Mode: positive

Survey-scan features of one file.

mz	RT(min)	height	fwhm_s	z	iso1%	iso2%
804.456	18.06	2.4e1	5	-	-	-
277.865	18.07	5.0e1	3	-	-	-
673.568	18.07	3.3e1	3	-	-	-
486.722	18.07	3.1e1	3	-	-	-
342.813	18.07	3.0e1	3	-	-	-
569.635	18.07	2.8e1	9	-	-	-
710.534	18.07	2.8e1	5	-	-	-
671.561	18.07	2.6e1	5	-	-	-
527.671	18.07	2.5e1	3	-	-	-
717.506	18.07	2.4e1	10	-	-	-
401.741	18.08	7.5e1	7	-	-	-
408.773	18.08	6.6e1	14	-	-	-
299.870	18.08	6.3e1	12	-	-	-
247.860	18.08	5.2e1	9	-	-	-
381.832	18.08	5.2e1	8	-	-	-
296.868	18.08	5.1e1	6	-	-	-
600.626	18.08	4.1e1	4	-	-	-
439.757	18.08	4.0e1	3	-	-	-
517.663	18.08	3.9e1	7	-	-	-
490.725	18.08	3.5e1	4	-	-	-
675.559	18.08	3.5e1	3	-	-	-
495.681	18.08	2.9e1	3	-	-	-
616.593	18.08	2.6e1	6	-	-	-
802.463	18.08	2.3e1	5	-	-	-
659.562	18.08	2.3e1	5	-	-	-
304.863	18.09	1.0e2	3	-	-	-
301.849	18.09	6.6e1	11	-	-	-
405.748	18.09	6.3e1	11	-	-	-
443.760	18.09	5.5e1	12	-	-	-
478.677	18.09	4.8e1	2	-	-	-
440.755	18.09	3.9e1	8	-	-	-
116.965	18.09	3.3e1	4	-	-	-
588.625	18.09	3.1e1	5	-	-	-
649.570	18.09	3.1e1	4	-	-	-
634.593	18.09	2.8e1	4	-	-	-
305.888	18.09	2.4e1	4	-	-	-
403.746	18.10	8.6e1	9	-	-	-
156.972	18.10	7.7e1	8	-	-	-
402.743	18.10	6.6e1	7	-	-	-
379.831	18.10	5.9e1	5	-	-	-
